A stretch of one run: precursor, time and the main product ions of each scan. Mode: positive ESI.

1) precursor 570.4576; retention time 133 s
89.0609 / 4, 133.0846 / 7, 177.1124 / 4, 371.2278 / 23, 455.1351 / 15, 456.1367 / 2, 511.1969 / 31, 512.1962 / 2,
553.4244 / 8, 570.4530 / 100

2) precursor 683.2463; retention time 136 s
116.9678 / 9, 134.9798 / 2, 195.0358 / 99, 232.9828 / 3, 324.9074 / 3, 427.0106 / 25, 445.0226 / 6, 489.3557 / 4,
623.4407 / 2, 683.2449 / 100

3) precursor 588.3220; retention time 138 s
100.1137 / 11, 195.0344 / 3, 281.2458 / 8, 299.2545 / 3, 317.2701 / 4, 377.0929 / 4, 433.1526 / 25, 553.4839 / 4,
571.4481 / 3, 588.3192 / 100

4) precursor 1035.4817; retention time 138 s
59.0617 / 1, 546.3472 / 10, 547.2685 / 100, 547.3328 / 11, 721.2037 / 6, 779.3585 / 7, 975.4642 / 15

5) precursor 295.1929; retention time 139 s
56.9675 / 1, 116.9665 / 5, 181.0932 / 1, 195.0368 / 8, 196.0310 / 1, 201.0419 / 1, 234.9910 / 1, 237.0824 / 12,
239.1328 / 1, 295.1928 / 100

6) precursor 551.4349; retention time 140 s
59.0623 / 5, 251.9968 / 1, 294.9940 / 2, 295.1953 / 100, 313.2028 / 24, 490.2148 / 1, 490.2504 / 1, 491.2286 / 13,
533.4567 / 1, 551.4360 / 85

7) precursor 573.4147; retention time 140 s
195.0366 / 5, 317.1844 / 4, 453.1520 / 4, 453.1884 / 21, 471.1852 / 2, 471.2065 / 4, 513.3207 / 5, 537.4223 / 5,
555.4350 / 10, 573.4158 / 100

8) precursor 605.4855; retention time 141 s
59.0618 / 8, 195.0349 / 5, 217.0182 / 23, 235.0310 / 4, 411.0479 / 17, 485.1470 / 7, 509.2816 / 6, 545.2441 / 4,
588.3647 / 6, 605.4783 / 100

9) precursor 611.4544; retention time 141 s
279.2288 / 4, 280.2363 / 4, 295.1940 / 100, 313.2054 / 23, 355.2215 / 9, 551.4341 / 81, 558.4542 / 6, 569.4351 / 4,
576.4658 / 8, 594.4827 / 8

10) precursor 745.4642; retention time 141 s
232.9838 / 12, 250.9945 / 5, 428.0143 / 4, 489.2236 / 100, 489.3371 / 3, 507.2328 / 13, 649.4156 / 6, 684.2661 / 2,
685.2617 / 4, 745.4583 / 19

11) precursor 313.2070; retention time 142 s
59.0632 / 1, 91.0545 / 51, 121.0331 / 2, 149.0234 / 50, 205.0873 / 18, 253.2190 / 2, 295.1927 / 100, 296.1965 / 3,
313.2083 / 31

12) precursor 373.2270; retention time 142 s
59.0632 / 13, 245.2305 / 10, 263.2352 / 21, 271.9377 / 21, 295.1973 / 100, 313.2050 / 49, 355.2144 / 40, 356.1078 / 24,
357.0664 / 12, 357.0757 / 20

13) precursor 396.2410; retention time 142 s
101.0605 / 2, 149.0226 / 19, 261.1519 / 2, 295.1945 / 100, 313.2044 / 19, 355.2203 / 12, 373.2325 / 3, 373.2453 / 2,
379.2117 / 7, 379.2927 / 2

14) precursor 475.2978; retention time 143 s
251.0493 / 4, 295.1937 / 100, 313.2066 / 21, 355.2168 / 44, 355.2608 / 3, 363.1692 / 7, 373.2278 / 8, 415.2430 / 10,
415.2838 / 2, 419.2375 / 6

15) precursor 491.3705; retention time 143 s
129.0702 / 6, 195.0336 / 26, 211.1399 / 10, 239.1619 / 28, 267.1975 / 7, 275.1950 / 7, 379.1736 / 8, 435.1743 / 11,
435.2341 / 34, 491.3665 / 100

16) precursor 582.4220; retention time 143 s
124.9957 / 2, 184.0729 / 19, 506.3582 / 9, 524.3171 / 2, 524.3707 / 100, 525.5038 / 2, 529.4227 / 4, 547.4439 / 2,
565.4344 / 2, 582.4307 / 12

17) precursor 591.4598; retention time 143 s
289.1414 / 2, 339.2477 / 10, 490.2255 / 4, 513.3038 / 2, 533.3430 / 11, 533.3754 / 3, 556.4607 / 3, 573.4128 / 3,
574.4607 / 4, 591.4602 / 100

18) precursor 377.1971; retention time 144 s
98.9804 / 11, 195.0410 / 7, 214.9500 / 4, 256.9656 / 100, 274.9790 / 34, 295.1957 / 23, 313.2056 / 5, 316.9902 / 16,
317.0237 / 5, 377.1992 / 75

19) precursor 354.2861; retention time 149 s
59.0514 / 14, 103.0760 / 51, 175.1326 / 28, 233.9900 / 8, 294.0123 / 8, 295.1932 / 31, 313.2076 / 8, 337.2661 / 7,
337.3052 / 17, 354.2865 / 100

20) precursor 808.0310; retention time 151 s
487.2513 / 2, 487.2799 / 36, 525.3748 / 2, 546.3547 / 100

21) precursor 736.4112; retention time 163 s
83.0878 / 1, 100.1130 / 10, 581.2577 / 1, 637.3155 / 1, 694.2538 / 1, 736.4113 / 100

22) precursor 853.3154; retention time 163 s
217.0180 / 30, 217.1008 / 1, 637.3105 / 2, 638.2902 / 1, 659.2852 / 68, 735.2610 / 3, 738.2522 / 2, 793.2343 / 2,
853.3149 / 100

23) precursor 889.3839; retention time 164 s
59.0626 / 6, 116.9681 / 2, 195.0360 / 26, 253.0893 / 100, 695.3588 / 29, 889.3849 / 27

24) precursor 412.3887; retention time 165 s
59.0630 / 68, 100.1145 / 4, 217.0148 / 5, 218.0130 / 1, 218.0248 / 3, 232.9857 / 5, 250.9997 / 2, 293.0032 / 11,
352.0428 / 2, 412.3914 / 100

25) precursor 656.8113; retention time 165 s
527.1839 / 8, 581.2419 / 21, 582.2454 / 10, 583.2466 / 44, 584.2545 / 5, 637.3032 / 54, 639.3117 / 100, 640.3141 / 14,
654.3319 / 7, 656.8113 / 13

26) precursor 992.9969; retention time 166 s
59.0624 / 3, 354.3451 / 5, 581.2331 / 5, 581.2558 / 9, 637.3059 / 100, 638.3075 / 3, 654.3340 / 24, 659.2759 / 3,
695.3547 / 68, 993.0015 / 8

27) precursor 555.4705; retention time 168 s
59.0627 / 22, 223.0651 / 4, 355.0791 / 6, 356.0685 / 10, 371.1011 / 9, 372.1040 / 21, 391.2701 / 4, 497.2906 / 4,
538.4461 / 5, 555.4731 / 100

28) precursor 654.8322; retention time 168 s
337.0250 / 5, 393.0873 / 5, 469.1190 / 3, 525.1806 / 14, 526.1869 / 3, 581.2440 / 51, 582.2476 / 15, 637.3074 / 100,
638.3109 / 42

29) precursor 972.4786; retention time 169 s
337.0231 / 2, 525.1852 / 13, 581.2415 / 44, 582.2472 / 4, 637.2742 / 13, 637.3054 / 100, 638.3101 / 6, 654.3310 / 40,
659.2758 / 5, 972.4865 / 23

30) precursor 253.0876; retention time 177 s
59.0624 / 30, 88.9378 / 1, 114.9528 / 2, 116.9678 / 63, 134.9793 / 5, 152.9902 / 3, 195.0362 / 100, 253.0906 / 6

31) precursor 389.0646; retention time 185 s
114.9522 / 2, 116.9678 / 29, 134.9805 / 3, 152.9886 / 3, 159.0126 / 2, 195.0364 / 100, 329.0077 / 1, 371.0526 / 23,
372.2321 / 1, 389.0674 / 6

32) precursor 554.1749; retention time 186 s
207.0316 / 13, 223.0638 / 24, 266.9981 / 18, 281.0507 / 28, 297.0793 / 5, 299.0533 / 4, 355.0711 / 74, 371.1015 / 100,
519.1287 / 6, 554.1702 / 13

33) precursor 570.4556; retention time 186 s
89.0606 / 7, 133.0855 / 12, 177.1134 / 6, 371.2251 / 33, 377.3421 / 14, 517.4673 / 27, 535.4548 / 5, 535.4761 / 9,
553.4605 / 8, 570.4522 / 100

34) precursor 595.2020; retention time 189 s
59.0623 / 23, 279.2260 / 9, 401.1898 / 19, 405.3739 / 13, 542.4559 / 9, 559.4736 / 16, 560.4774 / 100, 577.4791 / 13,
578.4802 / 57, 595.2021 / 83

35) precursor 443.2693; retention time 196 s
309.2109 / 56, 323.2238 / 100, 324.2245 / 3, 327.2222 / 11, 341.2348 / 17, 383.2483 / 26, 383.2798 / 2, 401.2589 / 4,
425.3285 / 2, 443.2673 / 44

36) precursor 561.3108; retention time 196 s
217.0171 / 100, 367.2799 / 10, 443.2667 / 2, 501.2754 / 1, 519.3002 / 2, 543.4747 / 2, 561.3049 / 27

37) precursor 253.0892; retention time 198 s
59.0631 / 38, 88.9371 / 3, 114.9501 / 2, 116.9683 / 65, 134.9778 / 7, 152.9909 / 3, 195.0361 / 100, 236.1692 / 1,
253.0887 / 11

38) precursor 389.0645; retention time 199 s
116.9680 / 29, 134.9782 / 4, 152.9893 / 3, 195.0356 / 100, 329.2442 / 8, 371.0519 / 24, 389.0625 / 5

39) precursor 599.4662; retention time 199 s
219.1733 / 18, 220.1765 / 20, 221.1816 / 9, 314.9864 / 1, 528.4860 / 1, 539.2278 / 4, 539.2512 / 3, 546.4987 / 3,
582.3761 / 2, 599.4600 / 100

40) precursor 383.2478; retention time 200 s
98.9761 / 1, 195.0372 / 1, 309.2107 / 2, 323.2249 / 100, 324.2275 / 3, 341.1800 / 2, 341.2349 / 18, 343.0752 / 1,
383.2519 / 13

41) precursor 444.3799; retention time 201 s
59.0624 / 73, 100.1122 / 4, 310.2142 / 13, 323.2286 / 8, 324.2283 / 29, 328.2236 / 2, 341.2360 / 5, 342.2458 / 11,
384.2539 / 8, 444.3775 / 100

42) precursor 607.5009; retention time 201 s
59.0623 / 3, 217.0146 / 7, 323.2265 / 80, 341.2378 / 17, 367.2900 / 6, 413.2621 / 3, 547.2459 / 5, 549.3453 / 4,
572.4612 / 3, 607.4998 / 100

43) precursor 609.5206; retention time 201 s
59.0627 / 14, 323.2245 / 6, 324.2393 / 5, 325.2219 / 5, 415.2083 / 82, 471.3590 / 5, 549.2682 / 7, 574.4719 / 10,
574.5009 / 4, 609.5157 / 100

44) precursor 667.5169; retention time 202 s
309.2071 / 17, 323.2260 / 58, 327.2204 / 8, 341.2347 / 15, 383.2481 / 4, 473.3530 / 5, 607.4955 / 54, 625.5197 / 2,
665.3654 / 2, 667.5162 / 100

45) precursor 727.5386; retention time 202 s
253.0883 / 5, 309.2097 / 16, 323.2239 / 18, 341.2358 / 8, 383.2498 / 10, 441.9880 / 4, 443.2661 / 20, 607.4977 / 25,
667.5158 / 100, 727.5413 / 6

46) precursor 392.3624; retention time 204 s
59.0627 / 100, 121.0316 / 5, 149.0241 / 27, 150.0230 / 16, 167.0315 / 9, 234.2008 / 18, 271.9502 / 11, 351.3094 / 8,
374.0616 / 4, 392.3583 / 33

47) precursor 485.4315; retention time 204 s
55.0574 / 4, 100.1115 / 49, 200.0402 / 11, 323.2281 / 38, 324.2298 / 100, 384.2580 / 8, 427.0252 / 11, 485.4261 / 45

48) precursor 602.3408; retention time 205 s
217.0191 / 100, 221.1786 / 52, 248.1645 / 39, 250.1781 / 83, 266.1696 / 47, 294.1653 / 25, 362.3128 / 54, 408.3080 / 43,
408.3225 / 40, 540.2230 / 33

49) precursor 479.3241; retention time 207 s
59.0624 / 43, 116.9679 / 1, 176.0732 / 1, 195.0344 / 8, 314.9868 / 11, 323.2170 / 4, 323.2334 / 1, 443.3678 / 4,
461.3893 / 9, 479.3272 / 100

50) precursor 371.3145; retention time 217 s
59.0629 / 77, 116.9681 / 40, 129.0566 / 13, 134.9794 / 11, 195.0358 / 100, 232.9760 / 17, 268.2645 / 20, 268.9457 / 10,
309.2781 / 35, 329.0082 / 28

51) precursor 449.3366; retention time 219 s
59.0629 / 100, 93.0712 / 2, 195.0356 / 2, 238.9077 / 1, 238.9426 / 2, 255.0071 / 4, 279.2315 / 8, 300.9610 / 2,
345.1150 / 2, 449.3362 / 76

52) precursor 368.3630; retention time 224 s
59.0627 / 100, 101.0615 / 1, 149.0238 / 6, 195.0307 / 1, 307.9828 / 3, 310.0428 / 2, 333.2761 / 2, 351.2257 / 2,
351.2936 / 3, 368.3643 / 29

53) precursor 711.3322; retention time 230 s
59.0633 / 5, 59.0700 / 10, 100.1082 / 3, 711.3422 / 100

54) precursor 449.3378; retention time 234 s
59.0628 / 100, 114.0943 / 1, 195.0384 / 3, 244.8250 / 1, 328.9429 / 3, 387.2429 / 1, 389.2483 / 3, 407.2691 / 4,
414.3461 / 3, 449.3377 / 78

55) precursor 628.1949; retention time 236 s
223.0627 / 25, 267.0014 / 17, 281.0500 / 21, 341.0213 / 22, 355.0686 / 100, 371.0990 / 97, 429.0935 / 8, 445.1169 / 28,
568.3015 / 7, 628.1951 / 58

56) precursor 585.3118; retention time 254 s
116.9693 / 11, 134.9761 / 3, 152.9854 / 2, 195.0361 / 100, 371.2175 / 4, 372.2406 / 2, 465.3651 / 2, 585.3160 / 13

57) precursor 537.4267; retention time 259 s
59.0626 / 23, 195.0359 / 6, 239.0047 / 1, 281.0562 / 1, 282.0532 / 3, 477.3147 / 1, 477.3368 / 2, 479.3696 / 1,
504.1165 / 1, 537.4236 / 100

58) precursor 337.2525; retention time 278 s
59.0623 / 9, 98.9768 / 4, 180.9825 / 23, 195.0225 / 6, 201.0467 / 18, 279.0940 / 100, 337.2557 / 58

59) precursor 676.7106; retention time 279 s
135.1177 / 1, 149.1327 / 1, 226.2177 / 1, 282.2798 / 1, 303.3046 / 6, 304.3080 / 6, 321.3152 / 13, 322.3187 / 13,
338.3425 / 98, 339.3463 / 100

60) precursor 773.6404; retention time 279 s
184.0737 / 9, 185.0774 / 2, 376.2897 / 11, 394.2987 / 3, 419.3134 / 5, 436.2436 / 2, 436.3085 / 100, 436.3987 / 4,
756.6545 / 3, 773.6336 / 54

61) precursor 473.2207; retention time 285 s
147.0206 / 11, 147.1170 / 4, 165.0313 / 5, 210.9926 / 3, 229.0023 / 4, 305.0341 / 5, 361.0960 / 11, 361.1930 / 2,
417.1589 / 100, 473.2207 / 41

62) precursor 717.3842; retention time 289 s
89.0550 / 2, 97.0758 / 46, 184.0749 / 21, 643.2692 / 14, 643.2985 / 22, 644.2563 / 4, 644.2921 / 31, 644.3190 / 7,
717.3759 / 100

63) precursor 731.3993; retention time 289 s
96.0677 / 1, 111.0925 / 78, 184.0709 / 9, 590.4910 / 2, 643.2787 / 7, 673.5342 / 5, 713.4864 / 9, 731.3887 / 100

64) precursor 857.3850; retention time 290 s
116.9673 / 3, 177.0232 / 1, 195.0352 / 24, 237.0823 / 100, 643.2859 / 1, 644.2850 / 1, 663.5170 / 1, 857.3798 / 46

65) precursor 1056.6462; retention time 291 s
419.3110 / 2, 509.1818 / 4, 565.2460 / 8, 619.3190 / 2, 621.3082 / 100, 638.3354 / 38, 719.2792 / 4, 1056.6398 / 12

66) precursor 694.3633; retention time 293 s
184.0733 / 2, 223.0532 / 2, 271.2033 / 1, 279.1125 / 3, 335.1732 / 2, 453.1192 / 2, 509.1862 / 14, 565.2491 / 8,
579.5335 / 37, 621.3084 / 100

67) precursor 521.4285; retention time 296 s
59.0627 / 41, 116.9675 / 6, 195.0314 / 6, 195.0464 / 10, 463.3080 / 3, 479.1870 / 3, 503.3330 / 4, 521.4315 / 100

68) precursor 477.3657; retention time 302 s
59.0620 / 68, 193.0401 / 5, 195.0395 / 5, 271.2023 / 13, 417.1577 / 11, 477.3700 / 100

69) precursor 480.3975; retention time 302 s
125.0605 / 8, 137.0586 / 7, 167.0710 / 12, 337.3451 / 8, 385.3447 / 7, 403.3522 / 44, 417.3768 / 16, 427.3571 / 11,
445.3687 / 73, 463.3764 / 100

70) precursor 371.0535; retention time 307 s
59.0629 / 35, 111.0410 / 8, 116.9680 / 34, 195.0364 / 100, 226.9007 / 6, 232.9775 / 3, 268.2631 / 13, 310.9929 / 15,
328.9967 / 14, 371.0526 / 84

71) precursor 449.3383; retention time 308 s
59.0626 / 73, 195.0296 / 2, 238.9480 / 8, 255.1833 / 5, 329.0453 / 6, 372.0971 / 10, 405.0363 / 7, 431.3889 / 10,
449.3446 / 100

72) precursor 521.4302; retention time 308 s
59.0627 / 31, 116.9703 / 2, 195.0288 / 17, 403.3650 / 4, 521.4275 / 100

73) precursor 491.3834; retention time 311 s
59.0628 / 52, 195.0364 / 12, 267.0437 / 4, 297.1345 / 3, 431.0213 / 5, 431.2601 / 4, 491.3881 / 100

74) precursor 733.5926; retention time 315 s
125.0000 / 1, 184.0741 / 41, 186.0814 / 1, 675.5362 / 100, 715.5474 / 2, 733.5870 / 46

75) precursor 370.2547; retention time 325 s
118.9191 / 8, 136.9309 / 6, 162.9465 / 28, 180.9604 / 10, 184.0739 / 5, 222.0192 / 6, 262.2499 / 30, 353.3545 / 5,
361.2510 / 30, 370.2583 / 100

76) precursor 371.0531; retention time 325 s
116.9686 / 41, 134.9794 / 10, 162.9457 / 16, 195.0362 / 92, 262.2542 / 12, 268.9516 / 14, 311.0003 / 19, 329.0087 / 14,
361.7489 / 16, 371.0565 / 100

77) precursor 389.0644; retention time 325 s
116.9678 / 29, 134.9781 / 4, 152.9874 / 2, 195.0359 / 100, 310.9946 / 1, 329.0069 / 2, 371.0535 / 21, 389.0692 / 8

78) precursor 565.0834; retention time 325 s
116.9689 / 4, 159.0145 / 2, 195.0357 / 31, 268.9531 / 5, 294.9931 / 2, 311.0007 / 7, 329.0063 / 17, 353.0455 / 3,
371.0528 / 100, 565.0802 / 10

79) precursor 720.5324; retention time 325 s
100.1104 / 2, 184.0732 / 6, 185.0757 / 2, 418.2120 / 3, 500.4815 / 5, 518.4860 / 8, 621.3432 / 20, 654.4128 / 2,
690.9807 / 9, 720.5327 / 100

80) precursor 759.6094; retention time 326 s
184.0734 / 36, 185.0752 / 3, 701.5568 / 100

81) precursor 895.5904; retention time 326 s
184.0733 / 23, 701.5558 / 100, 723.5448 / 2, 725.5392 / 3, 895.5856 / 14

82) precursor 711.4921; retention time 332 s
59.0617 / 3, 146.9812 / 3, 184.0744 / 2, 506.4891 / 3, 528.4743 / 72, 652.4672 / 100

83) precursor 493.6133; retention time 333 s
59.0612 / 23, 59.0722 / 9, 307.1071 / 8, 308.1085 / 26, 363.1605 / 35, 364.1740 / 46, 420.2418 / 38, 430.3680 / 73,
448.3622 / 19, 476.2975 / 100

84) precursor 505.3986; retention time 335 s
59.0629 / 100, 195.0368 / 5, 403.3697 / 2, 445.3699 / 5, 447.3681 / 2, 447.3920 / 1, 463.3931 / 3, 470.3688 / 2,
470.4001 / 2, 505.3978 / 87

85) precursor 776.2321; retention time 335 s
184.0736 / 14, 281.0517 / 14, 341.0189 / 18, 355.0704 / 40, 371.1019 / 42, 429.0908 / 18, 445.1181 / 22, 503.1053 / 17,
741.2022 / 14, 776.2344 / 100

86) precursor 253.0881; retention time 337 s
59.0630 / 40, 88.9382 / 3, 114.9537 / 3, 116.9685 / 69, 134.9796 / 6, 152.9885 / 3, 195.0364 / 100, 253.0899 / 11

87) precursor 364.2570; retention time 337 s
86.0966 / 5, 118.9232 / 3, 136.9328 / 3, 162.9459 / 41, 240.0327 / 5, 250.2519 / 14, 329.2552 / 8, 355.2528 / 62,
355.2679 / 14, 364.2590 / 100

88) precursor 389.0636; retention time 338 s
114.9526 / 1, 116.9682 / 32, 134.9785 / 4, 152.9906 / 2, 195.0358 / 100, 329.0147 / 1, 353.0477 / 1, 371.0548 / 18,
389.0651 / 9

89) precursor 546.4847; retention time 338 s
83.0858 / 2, 100.1128 / 51, 253.0890 / 16, 546.4885 / 100

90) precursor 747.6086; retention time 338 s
124.9996 / 1, 184.0739 / 47, 546.5051 / 1, 689.5572 / 71, 729.6150 / 1, 747.6010 / 100

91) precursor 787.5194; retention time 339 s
184.0742 / 100, 185.0781 / 27, 444.1992 / 8, 444.2166 / 23, 503.3053 / 23, 601.5197 / 29, 646.5112 / 10, 668.4061 / 7,
668.4362 / 10, 729.5411 / 28

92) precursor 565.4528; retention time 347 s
59.0624 / 13, 195.0352 / 26, 268.9482 / 7, 310.9983 / 10, 329.0009 / 11, 371.0558 / 100, 429.3688 / 15, 487.4058 / 7,
489.3896 / 53, 565.4544 / 36

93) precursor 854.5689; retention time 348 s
184.0734 / 15, 577.5180 / 13, 794.5043 / 1, 836.6143 / 1, 837.5565 / 1, 854.5668 / 100

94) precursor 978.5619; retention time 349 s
116.9680 / 3, 184.0766 / 2, 195.0359 / 100, 753.5327 / 5, 784.5782 / 4, 784.6039 / 2, 802.5346 / 5, 915.4355 / 3,
916.4991 / 7, 978.5634 / 69

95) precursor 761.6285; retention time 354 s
184.0740 / 31, 685.5657 / 1, 703.5734 / 100, 761.6263 / 13

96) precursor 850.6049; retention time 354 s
184.0729 / 14, 703.5689 / 1, 792.5504 / 100, 850.6131 / 18

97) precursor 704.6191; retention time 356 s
86.0976 / 3, 125.0001 / 7, 166.0621 / 1, 184.0731 / 100, 185.0761 / 42, 686.5656 / 10, 702.3148 / 5

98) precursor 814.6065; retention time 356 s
184.0737 / 15, 629.5342 / 2, 756.5537 / 100, 814.6042 / 18

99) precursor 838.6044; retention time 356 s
184.0736 / 12, 780.5527 / 100, 838.6071 / 15

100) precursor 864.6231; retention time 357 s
184.0735 / 11, 806.5687 / 100, 846.6232 / 2, 864.6225 / 16

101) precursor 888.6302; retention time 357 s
184.0736 / 11, 627.5369 / 1, 628.5369 / 10, 830.5692 / 100, 888.6187 / 15

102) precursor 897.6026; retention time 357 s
184.0733 / 19, 685.5629 / 1, 703.5739 / 100, 897.5996 / 18

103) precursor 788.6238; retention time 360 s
184.0733 / 23, 361.2754 / 1, 603.5325 / 18, 647.5021 / 8, 728.5611 / 1, 730.5373 / 13, 770.6174 / 1, 786.0949 / 1,
788.6247 / 100

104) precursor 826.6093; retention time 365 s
184.0729 / 18, 627.5349 / 9, 767.4610 / 1, 768.5510 / 100, 782.5796 / 3, 808.5843 / 1

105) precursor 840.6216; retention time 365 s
184.0739 / 12, 782.5673 / 100, 840.6193 / 20

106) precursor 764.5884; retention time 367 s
184.0731 / 23, 337.2742 / 4, 579.5329 / 1, 623.5024 / 51, 706.5381 / 100

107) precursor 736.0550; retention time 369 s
184.0727 / 23, 185.0786 / 7, 186.0801 / 7, 529.5383 / 4, 547.5244 / 5, 552.5381 / 4, 676.5209 / 8, 706.5317 / 5,
733.5497 / 8, 736.0593 / 100

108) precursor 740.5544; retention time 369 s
184.0743 / 11, 557.5021 / 2, 599.5029 / 42, 681.4991 / 4, 692.4998 / 2, 726.5577 / 2, 728.5486 / 2, 729.5399 / 1,
729.5909 / 2, 740.5518 / 100

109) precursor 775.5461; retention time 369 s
184.0743 / 12, 472.2585 / 4, 478.3304 / 2, 502.3144 / 2, 522.5240 / 2, 568.5081 / 6, 647.4150 / 3, 717.5407 / 3,
717.5856 / 28, 775.5541 / 100

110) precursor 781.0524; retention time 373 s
184.0731 / 100, 549.4821 / 10, 571.4731 / 9, 645.4838 / 9, 695.4620 / 10, 732.5530 / 49, 733.5500 / 44, 754.5281 / 45,
755.5385 / 27, 781.0533 / 49

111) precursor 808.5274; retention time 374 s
125.0004 / 5, 184.0737 / 100, 185.0771 / 39, 186.0785 / 15, 805.9727 / 11, 806.5696 / 2

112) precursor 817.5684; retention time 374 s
184.0741 / 32, 645.4843 / 18, 759.5718 / 42, 769.4735 / 14, 806.5637 / 100, 807.5729 / 13, 808.5786 / 19, 809.5927 / 12,
810.5778 / 5, 817.5776 / 55

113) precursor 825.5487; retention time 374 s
184.0728 / 5, 478.3286 / 8, 550.3263 / 10, 661.4305 / 6, 697.4260 / 4, 767.5710 / 9, 806.5656 / 5, 807.5714 / 2,
808.5683 / 6, 825.5419 / 100

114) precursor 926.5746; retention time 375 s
184.0736 / 10, 732.5514 / 100, 926.5790 / 22

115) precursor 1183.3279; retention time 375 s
184.0733 / 34, 717.5898 / 88, 718.6025 / 73, 732.5562 / 39, 754.5407 / 51, 782.5753 / 45, 806.5596 / 100, 807.5584 / 48,
828.5508 / 90, 1183.3276 / 68

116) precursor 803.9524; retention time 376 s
125.0011 / 1, 184.0733 / 57, 185.0764 / 5, 621.4835 / 9, 745.4722 / 10, 758.5631 / 2, 782.5662 / 96, 783.5702 / 100,
784.5734 / 18

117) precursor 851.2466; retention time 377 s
355.0703 / 34, 356.0734 / 39, 371.1079 / 22, 372.1023 / 18, 430.0889 / 15, 445.1255 / 16, 446.1121 / 14, 446.1279 / 11,
816.2021 / 13, 851.2429 / 100

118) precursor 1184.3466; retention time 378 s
184.0732 / 8, 745.4729 / 8, 758.5621 / 9, 780.5437 / 12, 782.5657 / 72, 783.5707 / 9, 804.5490 / 100, 805.5472 / 11,
828.5446 / 13, 1184.3301 / 29

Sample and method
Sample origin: Homo sapiens
Study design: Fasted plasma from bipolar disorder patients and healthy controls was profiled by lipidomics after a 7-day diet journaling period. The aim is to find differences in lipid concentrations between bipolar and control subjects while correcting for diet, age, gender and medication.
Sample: clinical group: healthy control; method: positive mode QTOF; material: fasted plasma
Study: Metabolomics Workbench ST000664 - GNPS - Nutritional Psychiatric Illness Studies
